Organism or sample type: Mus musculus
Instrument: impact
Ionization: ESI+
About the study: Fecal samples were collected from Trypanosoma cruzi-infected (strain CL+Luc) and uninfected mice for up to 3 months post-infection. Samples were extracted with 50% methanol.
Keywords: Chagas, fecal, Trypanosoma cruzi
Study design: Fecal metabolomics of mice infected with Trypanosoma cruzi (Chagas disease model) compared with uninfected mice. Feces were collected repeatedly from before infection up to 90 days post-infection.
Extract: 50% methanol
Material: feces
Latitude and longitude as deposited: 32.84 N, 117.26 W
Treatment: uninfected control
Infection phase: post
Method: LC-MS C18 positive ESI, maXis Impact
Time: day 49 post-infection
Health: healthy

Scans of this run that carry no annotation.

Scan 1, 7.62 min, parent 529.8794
103.0795 : 8
117.0972 : 17
131.0742 : 48
175.1370 : 9
181.0835 : 8
389.2524 : 8
447.2907 : 8
461.2712 : 9
496.3308 : 100
496.8334 : 52

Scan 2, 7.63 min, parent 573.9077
87.0493 : 36
103.0441 : 64
117.0956 : 100
161.0862 : 34
175.1379 : 66
276.0679 : 79
375.2023 : 31
433.2455 : 71
491.2863 : 51
547.3702 : 45

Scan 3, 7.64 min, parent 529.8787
99.0857 : 10
117.0949 : 10
131.0748 : 72
157.1286 : 9
175.1356 : 12
313.2031 : 9
461.2675 : 9
496.3299 : 100
496.8371 : 47
497.3364 : 15

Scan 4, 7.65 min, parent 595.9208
87.0493 : 35
103.0431 : 69
108.0918 : 39
117.0965 : 100
126.0270 : 30
147.0674 : 34
175.1382 : 61
205.1132 : 31
462.2710 : 35
593.3504 : 44

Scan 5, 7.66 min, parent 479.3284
104.1112 : 28
109.1027 : 26
149.1034 : 28
165.0966 : 70
187.0401 : 92
252.0754 : 23
306.2873 : 22
315.2342 : 29
395.2567 : 100
396.2623 : 44

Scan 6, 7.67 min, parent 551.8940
99.0853 : 28
108.0893 : 41
117.0960 : 88
131.0747 : 44
175.1373 : 100
233.1769 : 27
389.2536 : 27
447.2598 : 29
525.3503 : 41
525.8503 : 37

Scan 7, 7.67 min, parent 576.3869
95.0920 : 47
103.0440 : 93
117.0940 : 98
175.1378 : 100
233.1757 : 69
276.0665 : 93
375.1986 : 74
433.2428 : 63
491.2820 : 78
549.3235 : 91

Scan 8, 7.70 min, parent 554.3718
89.0645 : 54
117.0963 : 100
175.1335 : 75
255.1596 : 56
389.2165 : 54
389.2429 : 65
447.2551 : 65
505.2971 : 68
525.3485 : 99
525.8598 : 85

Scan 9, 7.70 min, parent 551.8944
117.0591 : 54
117.0969 : 100
157.1250 : 48
175.1371 : 31
371.2436 : 36
389.2180 : 72
447.2593 : 86
505.3056 : 63
525.3483 : 36
525.8602 : 36

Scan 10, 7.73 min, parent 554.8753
99.0863 : 36
175.1389 : 50
255.1591 : 36
313.1999 : 37
389.2175 : 100
389.2523 : 42
447.2568 : 92
505.3008 : 57
525.3499 : 69
525.8585 : 66

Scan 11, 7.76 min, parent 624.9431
103.0802 : 4
117.0954 : 9
131.0744 : 7
175.1366 : 8
233.1784 : 5
477.9977 : 5
540.0084 : 11
558.0258 : 4
622.0298 : 100
623.0318 : 15

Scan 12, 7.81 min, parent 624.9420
103.0445 : 12
117.0954 : 22
175.1371 : 20
233.1758 : 7
419.2269 : 7
477.2699 : 6
540.0082 : 10
593.3495 : 8
622.0287 : 100
623.0317 : 19

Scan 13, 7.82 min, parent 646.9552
103.0432 : 37
117.0957 : 100
157.1258 : 41
165.0936 : 40
175.1375 : 53
233.1803 : 50
389.2526 : 42
471.3818 : 52
521.2925 : 36
643.4219 : 49

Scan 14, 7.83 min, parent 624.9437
103.0443 : 7
117.0951 : 22
175.1362 : 13
313.2045 : 6
419.2270 : 7
535.3112 : 9
540.0085 : 9
593.3511 : 6
622.0292 : 100
623.0314 : 17

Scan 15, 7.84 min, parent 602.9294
99.0847 : 30
103.0439 : 39
117.0957 : 91
165.0962 : 100
175.1360 : 73
375.1998 : 29
389.2495 : 30
433.2438 : 26
491.2841 : 43
549.3296 : 27

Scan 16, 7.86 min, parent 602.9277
103.0435 : 60
117.0970 : 100
157.1096 : 46
157.1250 : 59
161.0859 : 50
165.0954 : 93
175.1369 : 86
313.2034 : 46
433.2392 : 65
576.3922 : 69

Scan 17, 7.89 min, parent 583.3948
117.0606 : 56
117.0955 : 100
175.1371 : 90
313.2002 : 58
389.2149 : 49
389.2462 : 46
447.2629 : 50
505.2984 : 67
554.3713 : 65
554.8749 : 57

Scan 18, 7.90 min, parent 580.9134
99.0869 : 44
117.0588 : 43
117.0965 : 100
157.1270 : 57
175.1374 : 71
233.1752 : 42
313.2019 : 49
447.2634 : 44
554.8807 : 51
563.3431 : 50

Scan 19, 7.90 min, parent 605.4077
117.0933 : 47
131.0757 : 38
165.0945 : 100
175.1387 : 38
375.2007 : 23
389.2482 : 32
433.2458 : 25
491.2810 : 34
549.3273 : 35
603.4143 : 51

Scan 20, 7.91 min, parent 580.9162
117.0591 : 42
117.0958 : 100
175.1364 : 86
233.1757 : 39
389.2173 : 79
389.2529 : 35
447.2584 : 53
505.3000 : 40
554.3734 : 56
554.8738 : 32

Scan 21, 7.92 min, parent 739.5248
86.1018 : 67
116.0750 : 52
120.0856 : 62
233.1697 : 28
263.1424 : 99
264.1460 : 19
459.3595 : 100
460.3635 : 34
737.4883 : 34
737.9854 : 25

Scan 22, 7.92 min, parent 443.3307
109.1068 : 5
149.0993 : 13
151.0795 : 100
152.0823 : 10
159.1210 : 3
165.0933 : 4
177.0947 : 9
191.1102 : 32
192.1129 : 6
205.1253 : 23

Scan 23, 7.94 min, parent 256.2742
88.0804 : 100
102.0973 : 81
103.0987 : 12
116.1128 : 46
130.1280 : 28
158.1588 : 16
214.2185 : 15

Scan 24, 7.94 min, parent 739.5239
86.1016 : 49
116.0751 : 34
120.0858 : 32
233.1712 : 19
261.1648 : 16
263.1420 : 68
459.3600 : 67
460.3619 : 20
737.4871 : 100
737.9865 : 84

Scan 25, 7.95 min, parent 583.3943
99.0847 : 37
117.0588 : 87
117.0953 : 61
175.1356 : 37
313.2016 : 48
389.2159 : 41
447.2606 : 73
505.2989 : 62
554.3732 : 100
554.8813 : 44

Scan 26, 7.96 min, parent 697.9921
103.0435 : 35
108.0907 : 34
115.0791 : 25
117.0961 : 100
157.1114 : 26
157.1264 : 40
175.1373 : 57
233.1798 : 47
333.1551 : 21
694.4638 : 22

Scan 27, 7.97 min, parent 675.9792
87.0499 : 18
108.0900 : 24
115.0828 : 21
117.0957 : 94
157.1241 : 17
175.1375 : 100
233.1782 : 52
389.2485 : 18
463.2552 : 17
637.3777 : 15

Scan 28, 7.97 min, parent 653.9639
99.0845 : 35
103.0433 : 36
117.0947 : 100
131.0740 : 27
175.1366 : 80
233.1782 : 40
313.1962 : 23
361.1846 : 28
389.2538 : 33
620.4100 : 31

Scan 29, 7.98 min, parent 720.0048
117.0959 : 79
133.0889 : 28
157.1068 : 28
175.1392 : 32
186.1275 : 25
233.1770 : 37
306.2795 : 22
667.3864 : 23
716.4764 : 100
716.9726 : 32

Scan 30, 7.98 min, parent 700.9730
103.0444 : 39
117.0959 : 100
157.1084 : 48
175.1376 : 70
233.1778 : 66
389.2488 : 39
391.1970 : 37
507.2806 : 44
565.3279 : 45
681.4074 : 61

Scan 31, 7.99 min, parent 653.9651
87.0490 : 34
99.0863 : 37
103.0449 : 31
117.0959 : 100
175.1379 : 96
186.1278 : 28
205.1116 : 27
233.1791 : 43
477.2678 : 33
651.3917 : 38

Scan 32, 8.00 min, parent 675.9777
115.0803 : 35
117.0959 : 100
131.0741 : 21
157.1280 : 28
175.1367 : 55
233.1797 : 41
313.2016 : 20
405.2120 : 28
463.2519 : 22
637.3821 : 31

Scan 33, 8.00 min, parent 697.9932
87.0493 : 22
117.0965 : 100
175.1378 : 81
233.1813 : 23
389.2556 : 23
507.2823 : 22
565.3217 : 24
694.4594 : 99
694.9640 : 36
695.4684 : 22

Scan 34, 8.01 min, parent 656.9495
103.0446 : 51
117.0957 : 100
157.1069 : 42
175.1368 : 59
233.1793 : 42
419.2287 : 41
477.2705 : 43
535.3124 : 38
593.3510 : 40
651.3913 : 65

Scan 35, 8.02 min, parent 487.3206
109.1048 : 6
123.1217 : 8
181.0879 : 10
197.0851 : 100
198.0904 : 13
223.0969 : 7
235.1047 : 9
237.1146 : 10
484.3825 : 10
485.3636 : 6

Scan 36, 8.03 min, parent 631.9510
87.0489 : 33
99.0857 : 33
103.0443 : 47
117.0961 : 100
157.1272 : 39
175.1367 : 84
233.1771 : 47
433.2419 : 26
491.2859 : 30
607.3683 : 25

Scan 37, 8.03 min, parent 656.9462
117.0961 : 100
157.1258 : 46
175.1353 : 69
233.1784 : 65
313.2041 : 45
389.2544 : 47
419.2287 : 43
477.2709 : 64
593.3511 : 62
651.3936 : 86

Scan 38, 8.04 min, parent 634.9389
87.0502 : 51
117.0963 : 96
175.1370 : 100
186.1284 : 54
233.1763 : 47
375.2024 : 57
433.2466 : 44
491.2844 : 62
549.3268 : 53
607.3640 : 50

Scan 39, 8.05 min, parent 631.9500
87.0497 : 32
103.0433 : 65
117.0952 : 100
175.1378 : 82
233.1773 : 44
313.2029 : 26
433.2406 : 53
491.2867 : 31
549.3260 : 35
607.3712 : 32

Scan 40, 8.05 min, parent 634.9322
103.0450 : 54
117.0954 : 100
157.1095 : 40
175.1374 : 77
233.1781 : 66
375.2003 : 49
433.2434 : 70
491.2841 : 63
549.3284 : 51
607.3659 : 41

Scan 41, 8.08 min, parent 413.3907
121.1040 : 4
149.1010 : 100
150.1035 : 15
151.0805 : 23
175.1155 : 6
176.1201 : 4
189.1308 : 44
190.1359 : 14
203.1472 : 6
205.1268 : 7

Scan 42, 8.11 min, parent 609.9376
87.0500 : 26
117.0591 : 34
117.0956 : 100
175.1380 : 66
233.1777 : 45
279.2350 : 36
389.2169 : 46
447.2639 : 38
563.3412 : 41
583.3932 : 36

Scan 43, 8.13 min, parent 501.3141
87.0505 : 2
194.1292 : 1
481.3299 : 2
498.3679 : 2
499.3409 : 100

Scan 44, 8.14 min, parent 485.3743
187.0767 : 4
197.0798 : 2
321.2790 : 100
322.2825 : 18
323.2850 : 3
482.3235 : 3
482.3686 : 7
483.3485 : 15
483.3800 : 18

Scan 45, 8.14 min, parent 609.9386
117.0602 : 38
117.0961 : 54
157.1247 : 32
175.1365 : 34
233.1775 : 29
325.2120 : 76
326.2166 : 100
327.2214 : 32
389.2245 : 24
447.2579 : 26

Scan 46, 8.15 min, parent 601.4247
140.0720 : 9
175.1371 : 8
319.1955 : 7
325.2135 : 100
326.2168 : 7
337.2070 : 40
338.2086 : 10
355.2186 : 7
505.3000 : 7
599.4299 : 10

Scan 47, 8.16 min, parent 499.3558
87.0511 : 19
177.0933 : 18
481.3295 : 54
482.3328 : 31
497.2752 : 16
497.3228 : 60
497.3624 : 100

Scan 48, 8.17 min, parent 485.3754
321.2798 : 36
322.2800 : 10
331.2687 : 3
482.2639 : 7
482.3699 : 11
483.3823 : 100

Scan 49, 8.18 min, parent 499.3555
274.0711 : 22
481.3285 : 19
482.3276 : 16
497.2825 : 35
497.3222 : 47
497.3574 : 100

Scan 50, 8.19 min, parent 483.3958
93.0760 : 4
121.1047 : 4
321.2778 : 23
322.2767 : 7
399.3307 : 13
400.3275 : 4
451.3525 : 6
480.3195 : 13
481.2617 : 12
481.3676 : 100

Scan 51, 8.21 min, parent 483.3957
321.2784 : 79
322.2837 : 13
451.3542 : 9
453.3718 : 14
454.3651 : 10
480.3212 : 23
481.2781 : 10
481.3662 : 100

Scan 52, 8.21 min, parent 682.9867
99.0860 : 25
103.0445 : 33
117.0957 : 100
175.1366 : 74
186.1269 : 34
233.1783 : 43
361.1847 : 28
389.2520 : 27
477.2675 : 27
651.3935 : 29

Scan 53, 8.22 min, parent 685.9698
103.0432 : 63
117.0958 : 100
175.1361 : 84
186.1285 : 58
233.1781 : 60
389.2535 : 49
419.2295 : 47
447.2954 : 53
593.3492 : 49
651.3951 : 62

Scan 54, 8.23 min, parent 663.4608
103.0442 : 38
117.0959 : 100
157.1278 : 54
175.1367 : 74
233.1786 : 37
433.2404 : 38
491.2873 : 38
549.3292 : 40
607.3665 : 46
661.4598 : 56

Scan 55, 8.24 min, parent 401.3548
95.0905 : 9
97.0700 : 65
109.0697 : 100
121.1057 : 10
123.0852 : 16
135.1211 : 11
147.1213 : 9
177.1312 : 9
299.2408 : 13
383.3330 : 23

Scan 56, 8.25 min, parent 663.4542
103.0448 : 53
117.0956 : 100
175.1369 : 79
233.1758 : 59
375.2037 : 45
389.2561 : 55
433.2406 : 54
491.2838 : 55
549.3257 : 48
607.3642 : 44

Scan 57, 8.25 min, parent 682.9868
87.0503 : 33
99.0863 : 37
103.0448 : 33
115.0800 : 33
117.0958 : 100
157.1094 : 36
157.1259 : 47
175.1377 : 78
447.2957 : 41
679.4538 : 42

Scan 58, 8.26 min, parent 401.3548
81.0756 : 9
95.0905 : 9
97.0699 : 65
109.0697 : 100
121.1055 : 9
123.0850 : 17
147.1211 : 9
177.1317 : 9
299.2408 : 14
383.3334 : 23

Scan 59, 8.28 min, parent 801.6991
97.0704 : 2
109.0698 : 4
117.0948 : 2
175.1355 : 2
299.2394 : 3
383.3348 : 12
384.3347 : 4
401.3439 : 100
402.3480 : 31
403.3493 : 4

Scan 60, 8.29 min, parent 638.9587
87.0497 : 41
99.0844 : 35
108.0908 : 35
117.0590 : 43
117.0970 : 100
175.1358 : 72
233.1767 : 40
447.2582 : 47
505.3053 : 32
612.4207 : 32

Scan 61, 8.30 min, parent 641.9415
117.0953 : 100
157.1250 : 31
175.1367 : 57
186.1284 : 29
389.2159 : 37
389.2514 : 28
447.2586 : 27
505.3036 : 28
563.3426 : 27
612.4165 : 42

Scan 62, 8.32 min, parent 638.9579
117.0591 : 52
117.0960 : 100
157.1268 : 35
175.1360 : 54
233.1815 : 27
389.2542 : 32
447.2564 : 35
505.3001 : 27
563.3433 : 43
612.4170 : 41

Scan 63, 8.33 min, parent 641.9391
117.0597 : 49
117.0954 : 100
175.1376 : 57
186.1269 : 51
233.1801 : 50
255.1608 : 50
389.2167 : 48
447.2615 : 68
612.4153 : 70
621.3785 : 53

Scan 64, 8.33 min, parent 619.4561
87.0484 : 26
115.0808 : 50
117.0949 : 51
131.0736 : 26
157.1249 : 25
175.1369 : 51
476.0015 : 33
477.9925 : 63
540.0084 : 100
583.9049 : 32

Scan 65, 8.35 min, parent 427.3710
109.1063 : 6
149.0996 : 12
163.1158 : 10
165.0951 : 100
166.0980 : 8
177.0948 : 10
191.1099 : 16
203.1480 : 5
205.1255 : 19
219.1424 : 8

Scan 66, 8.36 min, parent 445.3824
95.0909 : 7
137.0989 : 8
149.1010 : 12
165.0948 : 100
166.0990 : 13
177.0953 : 10
191.1087 : 16
203.1115 : 15
205.1258 : 19
427.3579 : 11

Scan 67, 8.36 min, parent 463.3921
149.1009 : 8
165.0951 : 100
166.0988 : 11
177.0954 : 14
191.1108 : 14
203.1099 : 11
205.1254 : 18
231.1413 : 8
427.3582 : 20
428.3630 : 10

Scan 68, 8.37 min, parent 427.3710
109.1048 : 4
137.1003 : 8
149.0996 : 9
163.1184 : 8
165.0951 : 100
166.0989 : 12
177.0947 : 11
191.1100 : 9
203.1114 : 6
205.1245 : 13

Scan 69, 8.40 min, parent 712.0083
87.0494 : 24
117.0956 : 100
157.1272 : 32
175.1375 : 65
186.1292 : 24
233.1781 : 36
361.1848 : 26
593.3537 : 24
651.3945 : 25
709.4349 : 26

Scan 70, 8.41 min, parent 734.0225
99.0856 : 27
103.0441 : 31
115.0808 : 26
117.0957 : 100
157.1275 : 34
175.1373 : 87
186.1290 : 24
233.1779 : 33
505.3359 : 25
695.4219 : 26

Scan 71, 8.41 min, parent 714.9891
117.0957 : 100
175.1373 : 88
186.1275 : 50
389.2501 : 53
447.2948 : 61
477.2682 : 47
535.3126 : 48
593.3534 : 58
651.3997 : 41
709.4355 : 58

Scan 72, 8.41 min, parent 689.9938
103.0435 : 57
108.0923 : 44
117.0956 : 100
157.1260 : 33
175.1363 : 83
233.1780 : 51
389.2526 : 33
433.2445 : 31
607.3660 : 30
665.4102 : 35

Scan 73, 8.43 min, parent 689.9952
99.0844 : 28
103.0436 : 33
117.0959 : 100
157.1244 : 32
175.1369 : 47
233.1776 : 36
375.2008 : 26
389.2544 : 26
433.2448 : 31
665.4105 : 25

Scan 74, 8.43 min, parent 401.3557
97.0706 : 5
109.0697 : 16
137.0639 : 100
138.0680 : 11
149.1001 : 4
151.0793 : 3
163.0789 : 15
177.0952 : 31
178.0970 : 5
191.1110 : 13

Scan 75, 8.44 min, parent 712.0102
115.0800 : 27
117.0953 : 100
157.1247 : 32
175.1367 : 70
233.1780 : 34
419.2268 : 33
593.3486 : 34
708.4828 : 27
709.1257 : 32
709.4328 : 31

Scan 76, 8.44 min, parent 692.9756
117.0956 : 79
157.1070 : 51
175.1364 : 100
186.1284 : 51
233.1785 : 51
389.2541 : 70
433.2416 : 53
491.2856 : 71
549.3262 : 64
607.3619 : 59

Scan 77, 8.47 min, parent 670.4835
87.0495 : 39
115.0804 : 44
117.0592 : 48
117.0949 : 100
133.0909 : 40
175.1368 : 63
186.1284 : 40
233.1776 : 65
447.2604 : 34
505.2979 : 39

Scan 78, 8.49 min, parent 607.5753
109.1064 : 11
135.1220 : 12
149.1365 : 13
189.1675 : 13
203.1826 : 16
205.1984 : 10
257.2302 : 14
285.2602 : 12
369.3535 : 100
370.3575 : 34

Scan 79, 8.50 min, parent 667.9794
117.0957 : 100
157.1093 : 28
175.1369 : 60
233.1772 : 53
389.2463 : 32
447.2602 : 31
505.2987 : 41
563.3467 : 29
621.3866 : 28
664.7617 : 33

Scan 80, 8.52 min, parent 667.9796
117.0964 : 100
157.1084 : 32
157.1255 : 38
175.1379 : 47
233.1779 : 39
389.2198 : 32
389.2533 : 36
447.2601 : 31
447.2943 : 33
665.0984 : 31

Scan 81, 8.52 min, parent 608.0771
117.0959 : 33
135.1216 : 17
149.1390 : 17
189.1656 : 23
203.1864 : 16
257.2315 : 24
285.2617 : 17
369.3543 : 100
370.3596 : 34
606.3905 : 25

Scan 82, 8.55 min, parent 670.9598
117.0596 : 36
117.0959 : 100
175.1360 : 42
233.1782 : 42
389.2500 : 36
447.2578 : 55
447.2896 : 36
505.3345 : 39
641.4377 : 34
669.4398 : 34

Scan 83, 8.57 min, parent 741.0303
99.0854 : 32
108.0902 : 27
115.0805 : 27
117.0960 : 100
157.1265 : 38
175.1379 : 67
186.1280 : 30
233.1793 : 36
447.2939 : 28
505.3353 : 27

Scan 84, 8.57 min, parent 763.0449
99.0857 : 28
103.0443 : 27
115.0794 : 35
117.0954 : 100
157.1276 : 44
175.1369 : 72
186.1270 : 38
233.1784 : 53
637.3766 : 28
695.4207 : 30

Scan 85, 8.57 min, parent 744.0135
117.0962 : 100
157.1086 : 32
157.1258 : 37
175.1365 : 64
186.1259 : 31
233.1800 : 33
389.2517 : 34
447.2936 : 31
651.3942 : 48
709.4382 : 33

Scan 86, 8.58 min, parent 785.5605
87.0494 : 25
115.0806 : 29
117.0957 : 97
157.1254 : 29
175.1368 : 100
177.1165 : 18
233.1782 : 34
739.4459 : 23
782.0348 : 26
782.5302 : 20

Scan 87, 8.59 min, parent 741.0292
99.0857 : 32
103.0443 : 26
117.0959 : 100
157.1265 : 37
175.1371 : 65
233.1785 : 35
389.2537 : 26
447.2946 : 32
505.3363 : 27
535.3116 : 26

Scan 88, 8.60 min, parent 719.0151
99.0854 : 25
103.0448 : 25
108.0903 : 22
115.0797 : 24
117.0960 : 100
157.1266 : 31
175.1367 : 64
186.1277 : 26
233.1788 : 24
491.2857 : 26

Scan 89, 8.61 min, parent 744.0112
117.0955 : 100
175.1376 : 92
186.1279 : 52
233.1796 : 47
389.2538 : 64
447.2942 : 46
505.3344 : 54
535.3099 : 47
593.3491 : 46
709.4399 : 50

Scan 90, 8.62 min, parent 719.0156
87.0485 : 31
103.0444 : 45
108.0912 : 32
117.0959 : 91
157.1256 : 37
175.1366 : 100
186.1285 : 32
233.1761 : 32
389.2543 : 42
607.3657 : 32

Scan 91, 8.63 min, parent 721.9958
99.0853 : 32
103.0437 : 42
117.0962 : 100
157.1088 : 31
175.1373 : 59
233.1787 : 32
389.2511 : 33
447.2957 : 39
491.2832 : 39
549.3250 : 33

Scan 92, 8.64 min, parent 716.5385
103.0437 : 45
115.0805 : 34
117.0956 : 100
157.1270 : 39
175.1373 : 72
233.1777 : 54
607.3671 : 42
713.4606 : 55
713.7971 : 56
714.4792 : 48

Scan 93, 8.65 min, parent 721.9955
115.0789 : 24
117.0954 : 100
157.1270 : 41
175.1366 : 69
186.1279 : 25
375.2065 : 28
433.2466 : 29
447.2924 : 30
607.3679 : 32
665.4054 : 26

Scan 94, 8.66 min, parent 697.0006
99.0848 : 36
117.0960 : 100
133.0916 : 32
157.1264 : 37
175.1369 : 56
233.1781 : 34
389.2554 : 29
505.3351 : 28
563.3411 : 25
621.3804 : 26

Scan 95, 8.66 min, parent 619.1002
87.0496 : 45
99.0852 : 48
117.0956 : 100
157.1265 : 50
175.1383 : 86
389.2539 : 66
505.3404 : 48
540.0060 : 77
563.3732 : 39
597.3481 : 63

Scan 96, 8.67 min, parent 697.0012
99.0861 : 24
115.0802 : 33
117.0957 : 100
157.1261 : 33
175.1364 : 79
186.1283 : 28
233.1793 : 42
447.2579 : 27
505.2988 : 25
563.3439 : 27

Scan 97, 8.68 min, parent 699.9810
117.0949 : 100
157.1090 : 47
175.1361 : 52
313.2004 : 48
389.2131 : 47
389.2502 : 52
447.2582 : 62
447.2889 : 48
563.3449 : 45
621.3871 : 54

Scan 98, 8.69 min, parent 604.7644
115.0789 : 40
117.0950 : 80
133.0906 : 96
175.1367 : 100
177.1163 : 51
233.1788 : 40
389.2533 : 81
437.2356 : 65
447.2914 : 100
505.3364 : 74

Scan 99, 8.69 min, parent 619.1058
115.0795 : 55
117.0967 : 100
133.0911 : 51
157.1251 : 63
175.1351 : 60
389.2552 : 73
447.2939 : 68
481.2666 : 55
505.3353 : 62
540.0048 : 54

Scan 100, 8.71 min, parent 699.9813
117.0962 : 100
175.1377 : 72
233.1774 : 57
389.2170 : 47
389.2513 : 49
447.2567 : 50
447.2932 : 64
505.3033 : 55
563.3458 : 59
679.4263 : 48

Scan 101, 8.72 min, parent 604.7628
115.0783 : 34
117.0963 : 100
133.0914 : 58
175.1373 : 72
233.1804 : 36
389.2525 : 59
437.2356 : 43
447.2914 : 45
505.3338 : 44
563.3790 : 34

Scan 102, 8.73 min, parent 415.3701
95.0906 : 2
123.0843 : 5
151.0795 : 100
152.0824 : 11
163.1173 : 2
165.0942 : 2
177.0948 : 7
191.1104 : 20
192.1138 : 3
205.1243 : 4

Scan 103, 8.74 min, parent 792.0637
99.0855 : 38
108.0913 : 28
115.0796 : 34
117.0950 : 100
157.1084 : 25
157.1268 : 40
175.1366 : 78
186.1275 : 27
233.1790 : 55
389.2525 : 37

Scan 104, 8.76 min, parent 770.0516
99.0855 : 33
103.0437 : 32
117.0964 : 100
157.1270 : 47
175.1364 : 92
186.1281 : 30
233.1785 : 69
447.2956 : 36
709.4348 : 33
767.4729 : 37

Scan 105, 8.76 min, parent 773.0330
117.0959 : 100
157.1258 : 44
175.1365 : 75
186.1281 : 63
447.2975 : 57
505.3351 : 51
593.3544 : 42
651.3943 : 53
709.4404 : 72
767.4774 : 53

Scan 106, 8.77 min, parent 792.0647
99.0854 : 30
115.0796 : 33
117.0950 : 100
157.1266 : 40
175.1370 : 81
186.1276 : 29
233.1792 : 53
389.2520 : 29
753.4623 : 33
788.5322 : 41

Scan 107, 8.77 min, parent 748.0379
99.0847 : 35
108.0901 : 40
117.0960 : 94
157.1261 : 42
175.1369 : 87
233.1789 : 56
723.4547 : 42
744.8478 : 100
745.1805 : 100
745.5171 : 58

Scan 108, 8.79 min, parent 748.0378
117.0956 : 100
157.1259 : 49
175.1375 : 83
186.1284 : 37
233.1782 : 49
491.2811 : 40
607.3712 : 37
744.8459 : 69
745.1825 : 81
745.5159 : 58

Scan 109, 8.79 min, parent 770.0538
99.0852 : 27
115.0807 : 36
117.0956 : 100
147.0698 : 28
157.1263 : 34
175.1372 : 61
389.2524 : 28
447.2955 : 29
651.3920 : 32
709.4359 : 37

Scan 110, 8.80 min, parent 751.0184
117.0954 : 100
157.1075 : 53
175.1364 : 78
233.1779 : 55
389.2523 : 56
433.2432 : 60
491.2812 : 66
505.3335 : 56
665.4102 : 55
747.8207 : 64

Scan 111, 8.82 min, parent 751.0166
103.0434 : 39
117.0960 : 100
175.1363 : 54
233.1781 : 38
389.2530 : 49
447.2949 : 38
505.3321 : 40
607.3719 : 44
665.4077 : 37
723.4507 : 38

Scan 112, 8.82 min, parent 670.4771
117.0946 : 81
157.1266 : 46
175.1378 : 78
313.2020 : 49
331.2113 : 43
389.2534 : 98
447.2939 : 98
505.3368 : 100
563.3798 : 67
621.4200 : 75

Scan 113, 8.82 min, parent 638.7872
87.0490 : 26
117.0961 : 100
133.0899 : 37
175.1366 : 68
233.1776 : 40
389.2528 : 64
447.2961 : 57
505.3360 : 56
563.3771 : 34
597.3438 : 38

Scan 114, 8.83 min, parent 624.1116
115.0802 : 6
117.0955 : 12
133.0911 : 9
175.1367 : 8
389.2529 : 8
447.2928 : 6
505.3373 : 6
540.0111 : 9
621.4194 : 6
622.0298 : 100

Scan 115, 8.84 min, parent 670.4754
117.0958 : 100
157.1085 : 30
175.1372 : 43
233.1788 : 48
331.2117 : 29
389.2557 : 61
447.2970 : 64
505.3344 : 67
563.3781 : 59
621.4196 : 44

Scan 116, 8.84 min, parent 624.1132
89.0643 : 6
117.0959 : 18
133.0903 : 12
175.1371 : 9
389.2538 : 14
447.2953 : 16
505.3286 : 10
540.0043 : 13
621.4177 : 7
622.0293 : 100

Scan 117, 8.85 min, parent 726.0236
99.0858 : 41
108.0910 : 47
115.0809 : 46
117.0965 : 100
157.1253 : 54
175.1359 : 67
233.1783 : 78
389.2542 : 43
447.2576 : 36
447.2894 : 44

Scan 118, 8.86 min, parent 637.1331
117.0968 : 100
133.0913 : 71
175.1380 : 76
233.1772 : 49
313.2026 : 54
389.2540 : 99
447.2934 : 68
563.3779 : 46
634.7492 : 45
635.0815 : 57
